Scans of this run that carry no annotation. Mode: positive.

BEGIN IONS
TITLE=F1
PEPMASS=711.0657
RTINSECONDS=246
70.0664 62
116.0727 78
120.0825 79
126.0571 56
195.1162 92
226.1224 86
438.2419 100
460.2628 59
535.2963 88
557.3174 59
END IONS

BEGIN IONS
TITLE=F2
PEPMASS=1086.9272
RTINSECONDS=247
517.7823 36
518.2857 17
614.8379 100
615.3382 59
615.8403 31
684.3466 20
878.4532 17
1015.5525 19
1016.0511 18
1072.5602 22
END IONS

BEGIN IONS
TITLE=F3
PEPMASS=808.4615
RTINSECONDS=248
86.0981 33
120.0835 54
261.1655 45
312.1618 95
330.1737 100
459.2325 40
477.2435 72
572.3199 32
590.3303 66
703.4155 35
END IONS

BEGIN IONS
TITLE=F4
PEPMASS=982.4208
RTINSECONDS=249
133.0641 30
136.0780 100
248.0930 63
279.1041 35
376.1953 36
411.1588 56
435.1996 34
473.2483 47
667.3598 46
861.4712 43
END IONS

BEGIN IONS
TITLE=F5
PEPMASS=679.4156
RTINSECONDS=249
86.0980 16
120.0837 52
173.1322 41
201.1286 56
233.1690 15
261.1651 23
348.1994 100
349.2019 20
433.2885 17
461.2845 39
END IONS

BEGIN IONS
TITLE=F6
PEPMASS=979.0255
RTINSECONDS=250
136.0784 61
248.0926 35
376.1928 71
411.1599 33
473.2470 100
570.2999 58
596.8184 38
667.3533 81
861.4617 85
862.4665 48
END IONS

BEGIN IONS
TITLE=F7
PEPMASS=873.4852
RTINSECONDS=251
86.0985 51
129.1046 57
217.1398 58
244.1354 76
341.1875 86
388.1053 100
438.2434 87
535.2975 53
572.2311 51
632.3500 87
END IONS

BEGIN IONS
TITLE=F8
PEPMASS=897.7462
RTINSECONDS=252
195.1163 52
318.1495 53
438.2406 84
535.2945 100
614.3375 48
632.3489 58
662.3743 55
662.8729 56
729.4034 97
730.4073 45
END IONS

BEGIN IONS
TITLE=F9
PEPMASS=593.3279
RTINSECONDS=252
86.0977 18
120.0826 100
132.1041 16
166.0639 13
207.1275 23
235.1228 89
249.1271 66
277.1227 54
398.1884 25
399.2659 16
END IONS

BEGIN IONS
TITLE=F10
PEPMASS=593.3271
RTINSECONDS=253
86.0973 24
110.0730 16
120.0824 100
132.1040 21
207.1276 26
235.1225 97
249.1273 62
277.1224 51
348.2083 15
398.1881 22
END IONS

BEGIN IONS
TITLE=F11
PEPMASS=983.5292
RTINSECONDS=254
126.0570 11
195.1163 15
469.2552 13
517.7814 36
518.2821 18
566.3091 15
614.8350 100
615.3379 64
615.8378 23
696.3807 29
END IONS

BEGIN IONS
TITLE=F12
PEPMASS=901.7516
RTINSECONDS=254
120.0827 69
126.0566 59
195.1169 83
438.2409 92
535.2954 100
614.3373 60
632.3488 67
662.3748 85
662.8755 64
729.4019 85
END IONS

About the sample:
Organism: Homo sapiens
Instrument: maXis
Extract: methanol
Material: saliva
Time: time point 6
Study: SEED - Saliva Metabolomics
